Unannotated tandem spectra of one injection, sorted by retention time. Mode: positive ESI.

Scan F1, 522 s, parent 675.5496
• Masse 99.039 Int. 2
• Masse 111.078 Int. 2
• Masse 135.117 Int. 3
• Masse 169.088 Int. 2
• Masse 249.229 Int. 2
• Masse 283.266 Int. 3
• Masse 284.262 Int. 2
• Masse 309.277 Int. 42
• Masse 310.285 Int. 2
• Masse 372.367 Int. 5
• Masse 372.400 Int. 3
• Masse 672.662 Int. 3
• Masse 675.552 Int. 100

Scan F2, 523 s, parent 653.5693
• Masse 283.262 Int. 100
• Masse 284.265 Int. 20
• Masse 309.276 Int. 60
• Masse 310.282 Int. 29
• Masse 650.543 Int. 26
• Masse 651.541 Int. 11

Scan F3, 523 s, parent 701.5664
• Masse 89.049 Int. 2
• Masse 93.068 Int. 2
• Masse 97.061 Int. 2
• Masse 101.096 Int. 2
• Masse 130.067 Int. 3
• Masse 157.120 Int. 2
• Masse 161.120 Int. 2
• Masse 193.095 Int. 2
• Masse 201.163 Int. 3
• Masse 223.098 Int. 2
• Masse 256.270 Int. 2
• Masse 341.300 Int. 2
• Masse 349.267 Int. 3
• Masse 419.318 Int. 2
• Masse 563.497 Int. 2
• Masse 698.615 Int. 2
• Masse 699.636 Int. 2
• Masse 701.570 Int. 100

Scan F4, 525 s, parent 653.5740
• Masse 87.042 Int. 5
• Masse 283.265 Int. 100
• Masse 284.264 Int. 18
• Masse 309.280 Int. 89
• Masse 310.285 Int. 27
• Masse 311.294 Int. 6
• Masse 650.548 Int. 42
• Masse 651.549 Int. 7

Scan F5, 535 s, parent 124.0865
• Masse 123.092 Int. 30
• Masse 124.086 Int. 100

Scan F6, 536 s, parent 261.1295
• Masse 115.055 Int. 9
• Masse 128.060 Int. 7
• Masse 161.085 Int. 10
• Masse 259.110 Int. 23
• Masse 261.130 Int. 100

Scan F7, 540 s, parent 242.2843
• Masse 112.112 Int. 4
• Masse 129.066 Int. 7
• Masse 205.210 Int. 7
• Masse 226.076 Int. 6
• Masse 242.287 Int. 100

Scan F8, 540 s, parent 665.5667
• Masse 95.084 Int. 2
• Masse 98.985 Int. 3
• Masse 135.120 Int. 1
• Masse 176.155 Int. 2
• Masse 262.258 Int. 2
• Masse 283.265 Int. 2
• Masse 289.349 Int. 2
• Masse 311.296 Int. 2
• Masse 312.293 Int. 2
• Masse 369.328 Int. 2
• Masse 439.204 Int. 2
• Masse 495.266 Int. 2
• Masse 537.059 Int. 2
• Masse 607.389 Int. 3
• Masse 611.593 Int. 1
• Masse 663.422 Int. 2
• Masse 663.639 Int. 2
• Masse 665.569 Int. 100

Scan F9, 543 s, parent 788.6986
• Masse 108.089 Int. 2
• Masse 117.091 Int. 4
• Masse 283.262 Int. 14
• Masse 309.279 Int. 13
• Masse 310.281 Int. 2
• Masse 311.293 Int. 26
• Masse 312.301 Int. 4
• Masse 337.307 Int. 1
• Masse 786.042 Int. 1
• Masse 786.679 Int. 4
• Masse 788.699 Int. 100

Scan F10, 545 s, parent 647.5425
• Masse 133.116 Int. 2
• Masse 147.135 Int. 15
• Masse 148.141 Int. 3
• Masse 159.041 Int. 2
• Masse 189.189 Int. 4
• Masse 235.081 Int. 8
• Masse 283.301 Int. 2
• Masse 284.300 Int. 2
• Masse 291.150 Int. 15
• Masse 292.151 Int. 4
• Masse 311.339 Int. 3
• Masse 312.339 Int. 2
• Masse 347.221 Int. 18
• Masse 348.223 Int. 5
• Masse 367.190 Int. 2
• Masse 403.288 Int. 3
• Masse 441.349 Int. 6
• Masse 647.541 Int. 100

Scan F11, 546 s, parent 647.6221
• Masse 119.114 Int. 3
• Masse 147.153 Int. 18
• Masse 148.157 Int. 3
• Masse 189.214 Int. 4
• Masse 235.110 Int. 15
• Masse 236.115 Int. 2
• Masse 283.340 Int. 4
• Masse 291.187 Int. 18
• Masse 292.192 Int. 4
• Masse 311.378 Int. 2
• Masse 312.378 Int. 3
• Masse 347.263 Int. 27
• Masse 348.266 Int. 4
• Masse 349.275 Int. 2
• Masse 385.327 Int. 3
• Masse 441.404 Int. 12
• Masse 442.414 Int. 3
• Masse 647.622 Int. 100

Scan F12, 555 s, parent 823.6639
• Masse 163.099 Int. 1
• Masse 195.146 Int. 1
• Masse 249.182 Int. 1
• Masse 267.185 Int. 1
• Masse 283.265 Int. 1
• Masse 297.282 Int. 2
• Masse 298.284 Int. 3
• Masse 311.295 Int. 3
• Masse 326.323 Int. 1
• Masse 437.342 Int. 1
• Masse 553.410 Int. 1
• Masse 790.468 Int. 1
• Masse 819.643 Int. 1
• Masse 819.736 Int. 2
• Masse 819.793 Int. 1
• Masse 820.696 Int. 1
• Masse 821.666 Int. 1
• Masse 823.665 Int. 100

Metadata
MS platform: maXis
Run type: blank
Data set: AMG 500 09202016
Keywords: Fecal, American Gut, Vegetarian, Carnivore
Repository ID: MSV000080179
